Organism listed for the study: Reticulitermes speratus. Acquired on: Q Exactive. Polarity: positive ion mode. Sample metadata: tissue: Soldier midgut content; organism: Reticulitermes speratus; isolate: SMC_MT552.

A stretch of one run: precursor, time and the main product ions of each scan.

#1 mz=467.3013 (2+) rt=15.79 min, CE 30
mz = 73.029 73.066 80.055 87.045 89.061 91.591 91.597 102.068 107.071 124.081 131.071 133.086 134.090 149.118 155.099 164.105 177.113 178.117 199.126 221.139 283.176 693.495
int = 12 4 14 12 100 9 4 10 6 15 5 81 4 5 8 5 38 3 5 9 4 3

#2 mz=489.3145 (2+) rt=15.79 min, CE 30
mz = 73.029 73.066 80.055 87.045 89.061 90.064 91.590 91.596 102.068 107.071 124.081 131.071 133.086 134.090 146.094 149.117 155.099 168.108 177.112 199.125 221.138 453.550
int = 10 6 12 17 100 4 5 6 15 7 8 7 93 4 7 6 8 5 36 5 7 4

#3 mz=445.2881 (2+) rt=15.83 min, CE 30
mz = 73.029 80.055 87.045 87.080 89.061 90.064 91.593 102.068 124.081 129.484 131.071 133.086 134.090 146.095 177.113 199.126 221.138 283.174 359.031
int = 10 10 14 4 100 5 12 12 8 3 4 87 5 6 29 6 5 4 4

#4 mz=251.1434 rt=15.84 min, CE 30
mz = 57.071 59.050 64.017 78.998 80.949 97.008 101.060 101.097 106.993 125.003 130.979 139.054 149.024 149.038 167.050 209.100 222.961 233.191
int = 3 31 3 7 5 30 8 5 45 100 5 4 4 5 21 8 5 3

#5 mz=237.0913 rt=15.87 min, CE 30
mz = 70.959 78.998 88.969 97.008 106.993 111.024 111.985 113.964 125.003 130.980 134.987 146.974 148.990 149.024 149.039 152.998 156.011 167.050 174.022 177.034 179.144 195.045
int = 6 6 5 32 51 12 12 6 100 10 38 5 6 10 5 74 6 19 8 13 8 14

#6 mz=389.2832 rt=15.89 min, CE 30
mz = 55.019 57.071 71.086 73.029 83.969 85.102 98.985 105.001 138.966 158.028 176.038 177.957 315.247 334.408
int = 22 51 57 100 9 35 12 63 12 23 12 11 12 12

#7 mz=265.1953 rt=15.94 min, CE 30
mz = 59.050 74.981 78.998 84.960 87.045 90.977 97.008 102.971 127.073 128.058 132.045 139.055 139.073 145.017 149.024 163.028 181.102 197.941 222.963 224.009 225.102
int = 12 4 11 34 6 7 100 10 56 8 5 20 65 8 11 12 8 6 5 5 9

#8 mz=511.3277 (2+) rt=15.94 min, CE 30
mz = 73.029 80.055 87.045 89.061 91.591 91.596 102.068 106.935 120.140 124.081 133.086 146.094 175.097 177.113 225.300 257.277 462.303 491.695 516.522 774.016
int = 9 12 12 100 16 13 11 7 7 10 78 11 8 28 7 8 7 9 7 8

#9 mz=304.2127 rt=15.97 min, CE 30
mz = 69.071 111.117 112.121 199.170
int = 30 100 7 7

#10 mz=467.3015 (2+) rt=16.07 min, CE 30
mz = 73.029 80.055 87.045 89.061 90.064 91.595 102.068 124.081 131.071 133.086 144.833 146.094 149.118 155.099 177.112 221.139 522.342 820.245
int = 10 12 13 100 3 9 13 6 6 76 3 4 4 7 28 5 3 3

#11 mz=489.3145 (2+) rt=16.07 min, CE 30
mz = 73.029 73.066 80.055 87.045 89.061 91.595 102.068 117.092 124.082 133.086 134.089 149.117 155.100 164.105 177.112 183.720 221.139 239.149 269.681 283.094 283.176 423.314
int = 9 4 9 15 100 9 14 4 7 78 4 7 9 4 28 3 8 3 4 3 6 3

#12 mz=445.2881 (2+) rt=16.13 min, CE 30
mz = 69.071 73.029 73.065 80.055 87.045 89.061 90.064 91.592 102.068 120.562 124.081 133.086 134.090 149.118 155.100 164.106 177.112 199.126 221.139 237.646 408.130 576.157
int = 4 11 5 12 9 100 5 9 12 4 5 73 5 8 6 4 28 6 8 4 4 4

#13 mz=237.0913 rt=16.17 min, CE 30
mz = 78.998 90.977 97.008 106.993 111.024 111.985 113.964 125.003 130.979 134.987 146.974 148.990 149.024 149.039 152.998 156.011 167.050 174.021 177.034 179.144 195.045 213.942
int = 8 5 31 54 13 9 6 100 9 38 5 5 12 7 84 5 20 7 12 7 13 4

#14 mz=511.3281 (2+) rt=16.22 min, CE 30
mz = 73.029 80.055 87.045 89.061 89.522 91.593 102.068 107.071 113.843 117.642 124.082 131.071 133.086 134.090 147.203 154.695 155.100 169.623 177.113 186.278 199.126 371.391
int = 6 13 17 100 6 17 17 5 6 6 8 8 77 6 5 7 6 6 25 6 7 7

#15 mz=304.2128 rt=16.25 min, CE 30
mz = 69.071 111.117 112.121 199.170
int = 29 100 7 6

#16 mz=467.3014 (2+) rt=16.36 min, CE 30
mz = 73.029 80.055 87.045 89.061 90.064 91.591 102.068 107.071 124.081 131.071 133.086 134.090 146.094 149.117 155.100 177.113 195.681 199.125 221.140 239.150 328.134
int = 11 12 16 100 6 10 16 5 9 6 78 6 4 5 8 36 3 6 5 3 3

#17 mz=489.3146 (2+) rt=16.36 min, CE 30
mz = 73.029 73.065 80.055 87.045 89.061 90.064 91.592 102.068 117.091 124.081 131.071 133.086 134.089 149.118 155.100 177.112 178.115 199.126 265.167 484.956 773.873 899.190
int = 12 6 11 13 100 5 11 6 4 5 6 86 3 8 6 24 3 5 3 4 3 3

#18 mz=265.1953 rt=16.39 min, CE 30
mz = 59.050 78.998 84.961 87.045 97.008 102.971 127.073 128.057 130.979 132.044 139.055 139.073 145.018 149.024 163.028 172.952 181.102 195.952 195.970 205.074 225.103
int = 7 10 27 7 100 7 51 6 5 6 26 46 7 11 17 5 10 4 4 5 9

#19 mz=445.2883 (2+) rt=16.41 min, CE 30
mz = 69.071 73.029 73.048 73.065 80.055 80.557 87.045 89.061 91.592 102.068 104.771 107.071 133.086 149.118 155.099 177.112 199.125 221.138 236.066 268.766 359.027 865.446
int = 4 13 4 4 14 4 14 100 10 13 4 5 79 4 7 27 6 6 4 4 6 4

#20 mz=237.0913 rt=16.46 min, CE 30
mz = 78.998 88.969 90.948 97.008 106.993 111.024 111.985 113.964 125.003 130.979 134.987 146.974 148.990 149.024 149.039 152.998 156.011 167.050 174.022 177.034 179.144 195.043
int = 7 5 4 37 54 11 12 5 100 9 38 7 5 12 7 88 7 25 8 13 9 11

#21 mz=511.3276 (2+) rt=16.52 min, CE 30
mz = 73.029 80.055 80.164 87.045 89.061 91.593 100.105 102.068 118.007 123.559 124.081 126.363 133.086 146.095 147.012 168.261 177.112 257.108 407.852 599.204 767.063 948.039
int = 7 13 6 23 100 31 7 21 6 6 7 6 79 8 7 6 20 7 9 9 8 9

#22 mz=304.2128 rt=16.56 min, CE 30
mz = 69.071 111.117 112.121 199.170
int = 30 100 8 6

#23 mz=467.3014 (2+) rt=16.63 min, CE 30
mz = 73.029 80.055 87.045 89.061 90.064 91.591 102.068 107.071 117.092 124.081 133.086 134.089 149.118 155.100 175.097 177.113 199.126 221.138
int = 9 13 13 100 5 7 9 5 4 9 84 5 5 5 4 28 4 6

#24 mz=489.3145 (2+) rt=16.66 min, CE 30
mz = 73.029 74.389 80.055 87.045 89.061 91.591 102.069 107.071 124.081 133.086 134.089 138.462 149.118 155.100 177.112 199.126 221.140 222.297 334.089 339.186 485.068 635.084
int = 10 4 9 15 100 12 7 5 6 89 6 4 7 7 30 7 5 4 4 4 4 5

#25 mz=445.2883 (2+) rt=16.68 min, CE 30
mz = 73.029 73.066 80.055 85.529 87.045 89.061 91.593 102.068 107.071 124.081 133.086 146.094 149.117 150.420 155.099 177.113 220.620 221.140 250.059 283.177 334.293 714.630
int = 9 4 20 4 9 100 16 15 7 8 81 5 8 4 10 32 5 6 4 6 4 5

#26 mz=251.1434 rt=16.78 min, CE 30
mz = 57.071 59.050 78.998 80.949 97.008 98.985 101.060 101.097 106.993 113.964 125.003 130.979 137.097 139.055 149.024 149.038 149.047 167.054 168.973 208.954 209.100 222.960
int = 3 37 6 4 33 5 12 4 49 4 100 4 3 5 6 3 3 20 3 3 9 4

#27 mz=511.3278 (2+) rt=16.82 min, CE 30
mz = 82.848 87.045 89.061 89.558 91.593 102.068 113.213 124.081 133.086 159.452 177.113 257.473 322.660 405.177 457.848
int = 5 15 100 7 26 6 6 7 63 6 19 6 6 6 6

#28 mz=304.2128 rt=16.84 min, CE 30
mz = 69.071 111.117 112.121 199.170
int = 31 100 8 6

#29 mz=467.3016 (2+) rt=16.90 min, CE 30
mz = 73.029 73.066 80.055 87.045 89.061 91.593 102.068 107.071 113.061 124.081 131.071 133.086 134.089 146.094 149.118 155.100 177.112 199.126 221.139 283.176 309.191 327.201
int = 10 4 12 14 100 13 15 6 3 8 5 96 4 5 6 7 29 6 6 4 5 5

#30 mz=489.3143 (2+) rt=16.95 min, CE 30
mz = 73.029 80.055 86.107 87.045 89.061 90.064 91.591 102.068 124.081 133.086 134.090 146.094 149.118 155.099 177.112 199.628 221.140 354.778 518.803 565.869 590.492 611.759
int = 9 10 4 11 100 5 17 13 6 76 6 6 9 8 24 4 6 4 5 4 5 4

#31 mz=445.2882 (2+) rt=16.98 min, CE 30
mz = 73.029 80.055 87.045 87.081 89.061 90.064 91.593 102.068 107.071 124.081 131.071 133.086 134.090 155.099 177.113 199.126 212.089 221.138 239.760 296.328 300.279 730.169
int = 11 8 11 4 100 4 14 11 7 7 5 67 3 11 28 6 4 6 3 4 4 5

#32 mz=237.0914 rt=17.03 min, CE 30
mz = 78.998 88.969 90.977 97.008 106.993 111.024 111.985 125.003 130.979 134.987 139.055 146.975 148.990 149.023 149.039 152.998 156.011 167.050 174.022 177.034 179.143 195.045
int = 10 4 7 37 60 11 12 100 8 42 5 6 8 13 6 90 5 23 9 16 9 13

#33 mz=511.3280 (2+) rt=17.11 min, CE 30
mz = 73.029 87.045 89.061 91.592 97.606 99.298 124.081 133.086 140.689 155.099 161.996 171.740 177.113 222.684 283.176 296.449 327.629 504.317 559.898
int = 11 20 100 32 6 7 8 84 7 13 7 8 39 8 9 8 9 8 9

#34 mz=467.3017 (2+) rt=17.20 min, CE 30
mz = 73.029 80.055 87.045 89.061 90.064 91.591 102.068 107.071 124.081 131.071 133.086 134.090 149.117 155.099 175.097 177.113 221.139 283.176 378.321
int = 10 11 14 100 6 8 14 3 8 3 82 7 4 7 4 27 3 4 3

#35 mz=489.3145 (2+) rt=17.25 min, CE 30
mz = 73.029 80.055 87.045 89.061 90.064 91.590 91.596 102.068 107.071 124.081 131.071 133.086 134.090 146.094 149.118 152.321 155.100 166.975 177.113 199.126 221.138 283.177
int = 9 12 16 100 5 5 5 6 4 12 5 78 4 5 8 3 8 3 30 7 6 5

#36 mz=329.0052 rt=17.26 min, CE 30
mz = 90.977 98.985 159.042 174.992 176.988 184.970 227.017 264.874 282.884
int = 4 100 8 11 3 27 7 5 7

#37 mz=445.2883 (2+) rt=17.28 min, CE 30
mz = 69.071 73.029 80.055 87.045 89.061 90.064 91.591 102.068 109.122 124.081 131.071 133.086 134.089 149.117 155.099 155.603 177.113 344.041 537.096 715.190 839.867 866.599
int = 4 10 10 11 100 4 12 12 4 9 8 73 7 6 4 4 28 4 4 4 5 4

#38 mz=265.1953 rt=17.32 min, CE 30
mz = 59.050 78.998 84.960 90.977 97.008 102.971 108.041 123.886 127.073 128.057 139.056 139.073 145.017 149.024 163.028 181.038 181.102 205.075 225.103 245.920
int = 13 13 40 7 100 13 4 5 59 6 28 72 10 11 23 8 10 8 17 5

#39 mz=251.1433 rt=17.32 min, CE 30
mz = 57.071 59.050 64.017 78.998 97.008 101.061 101.097 106.993 125.003 139.019 139.056 149.024 149.038 149.046 163.978 167.051 168.972 175.826 209.102 233.192
int = 6 42 3 7 34 15 5 48 100 4 5 5 4 4 5 23 3 3 9 3

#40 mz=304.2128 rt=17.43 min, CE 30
mz = 69.071 111.117 112.121 199.170
int = 30 100 8 7

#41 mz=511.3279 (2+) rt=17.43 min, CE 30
mz = 73.029 80.055 87.045 89.061 91.590 91.596 102.068 131.070 133.086 155.099 177.113 209.092 216.720 267.987 279.884 304.650 446.912 509.169 509.655 523.922 562.441 704.439
int = 7 9 13 100 14 18 10 10 87 9 21 8 8 7 7 8 10 9 7 7 8 10

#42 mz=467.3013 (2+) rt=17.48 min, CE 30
mz = 73.029 73.065 80.055 87.045 89.061 90.064 91.594 102.068 107.071 124.081 131.071 133.086 134.089 146.094 149.118 155.100 164.105 177.113 221.139 589.965 782.130 927.300
int = 11 4 9 11 100 6 4 16 4 6 6 88 4 4 7 11 4 27 4 3 3 3

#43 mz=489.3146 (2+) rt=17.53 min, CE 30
mz = 73.029 80.055 80.557 87.045 89.061 90.064 91.591 91.596 102.068 107.071 117.092 124.081 133.086 134.090 149.117 155.100 161.608 177.112 199.126 221.139 272.185 283.175
int = 9 17 4 18 100 6 5 4 10 4 4 9 85 7 6 5 4 34 6 9 4 4

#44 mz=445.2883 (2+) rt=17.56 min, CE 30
mz = 73.029 73.065 80.055 87.045 87.081 89.061 90.064 90.202 91.593 102.068 124.082 131.070 133.086 134.089 155.100 177.113 199.127 225.689 232.929 283.174 359.028 557.974
int = 8 4 9 11 5 100 5 4 13 13 6 5 66 4 5 24 5 5 4 4 5 4

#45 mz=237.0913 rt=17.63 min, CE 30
mz = 78.998 90.977 97.008 106.993 111.024 111.985 125.003 130.980 134.987 139.055 146.974 148.990 149.024 152.998 156.010 167.050 174.022 177.034 179.144 195.045 213.941 237.092
int = 5 7 29 59 13 13 100 10 36 5 6 8 11 89 10 18 7 12 7 12 5 6

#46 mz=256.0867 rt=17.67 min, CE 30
mz = 127.721 128.950 128.987 130.979 131.974 145.966 146.747 146.961 146.973 156.011 163.075 163.976 174.021 186.993 188.219 197.153 209.644
int = 17 100 26 56 50 38 17 36 16 49 24 42 73 38 17 27 18

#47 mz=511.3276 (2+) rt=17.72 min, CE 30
mz = 73.029 80.055 87.045 89.061 90.064 91.593 101.944 102.068 105.813 107.071 113.059 124.081 133.086 146.093 155.099 177.113 421.091 515.222 910.827
int = 9 9 15 100 6 15 5 12 6 8 5 9 71 5 6 26 7 8 7

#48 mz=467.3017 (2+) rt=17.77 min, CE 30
mz = 73.029 73.065 80.055 87.045 89.060 90.064 91.592 102.068 107.071 117.091 124.081 131.070 133.086 134.089 149.118 155.099 155.602 177.113 199.126 221.138 283.175
int = 7 3 10 15 100 4 5 14 5 3 9 6 75 4 6 8 3 28 7 5 4

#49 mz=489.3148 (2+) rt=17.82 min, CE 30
mz = 73.029 79.556 80.055 87.045 89.061 89.822 90.064 91.591 91.595 102.068 124.081 133.086 134.089 146.094 149.117 155.100 177.113 199.125 203.129 221.139 721.426
int = 12 3 7 13 100 3 5 4 5 16 6 76 5 4 8 6 21 5 4 6 4

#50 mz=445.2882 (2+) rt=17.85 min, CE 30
mz = 69.071 73.029 73.066 80.055 87.045 89.061 90.064 91.591 91.597 92.047 102.068 107.071 124.081 133.086 149.118 155.099 177.113 190.470 194.910 221.139 324.321 359.029
int = 5 11 4 9 10 100 6 11 9 4 12 5 12 85 7 7 31 5 5 8 4 6

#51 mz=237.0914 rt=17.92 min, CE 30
mz = 70.959 72.938 78.998 90.948 97.008 106.993 111.024 111.985 125.003 130.979 134.987 146.974 148.991 149.024 152.998 156.012 167.050 174.022 177.034 179.144 195.045 237.092
int = 5 5 9 4 33 54 5 12 100 7 31 6 4 13 81 6 18 6 13 10 13 4

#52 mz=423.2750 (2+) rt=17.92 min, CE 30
mz = 73.029 76.381 87.045 89.061 90.064 90.978 91.592 96.158 97.810 102.068 104.100 124.582 133.086 149.024 155.098 177.113 232.937 354.210 355.215 382.208 478.514 627.345
int = 10 11 18 100 11 17 42 12 10 23 11 13 88 17 13 26 12 52 19 17 12 13

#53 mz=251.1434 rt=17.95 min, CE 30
mz = 57.071 59.050 64.017 78.998 97.008 98.985 101.060 101.097 106.993 125.003 130.980 139.019 139.055 148.990 149.024 149.039 167.053 168.056 209.098 222.961
int = 7 37 3 4 38 3 9 5 39 100 4 5 4 4 5 3 18 4 8 5

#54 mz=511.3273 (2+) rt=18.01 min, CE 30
mz = 73.029 76.652 87.045 89.061 91.590 91.595 93.905 102.068 103.458 122.306 131.071 133.086 134.091 136.912 142.815 155.099 164.103 177.113 243.183 258.585 283.176 313.454
int = 10 7 13 100 11 14 7 11 7 8 8 81 8 7 7 11 7 35 7 8 13 8

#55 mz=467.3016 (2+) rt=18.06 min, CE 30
mz = 73.029 73.066 80.055 87.045 89.061 90.064 91.591 102.068 107.071 124.081 131.071 133.086 133.588 134.090 146.094 149.118 155.099 177.112 199.126 221.138
int = 9 4 8 12 100 4 3 11 4 7 4 74 3 5 5 6 5 25 5 8

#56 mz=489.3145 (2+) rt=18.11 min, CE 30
mz = 73.029 80.055 87.045 89.061 91.591 91.597 102.068 107.070 124.081 133.086 145.061 146.095 149.117 155.100 168.108 177.113 221.141 274.060 283.177 346.585 437.407 683.667
int = 11 12 10 100 15 5 7 4 9 88 4 6 7 6 4 33 5 4 4 4 4 4

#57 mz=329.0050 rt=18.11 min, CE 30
mz = 90.977 98.985 159.042 174.993 176.990 184.970 227.016 264.874
int = 4 100 8 9 4 26 8 7

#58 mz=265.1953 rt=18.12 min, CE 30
mz = 59.050 59.907 78.998 84.960 87.045 90.977 93.071 97.008 102.971 127.073 132.044 135.003 139.055 139.073 145.017 149.024 163.028 181.102 206.210 219.174 222.962 225.103
int = 9 4 12 47 7 11 5 100 6 44 4 6 23 55 9 10 26 6 4 4 6 9

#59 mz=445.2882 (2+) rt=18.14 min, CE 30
mz = 69.071 73.029 75.475 80.055 87.045 89.061 90.064 91.595 102.068 107.071 124.081 131.071 133.086 149.118 177.112 221.139 236.526 359.030 361.219 573.125 732.444 800.149
int = 5 7 4 10 15 100 5 4 13 5 9 6 81 11 24 6 4 5 5 4 5 4

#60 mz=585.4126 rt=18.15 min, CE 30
mz = 50.624 69.960 76.870 91.591 91.913 92.277 183.421 214.673 277.412 379.479 585.414
int = 17 18 17 76 20 17 17 21 23 24 100
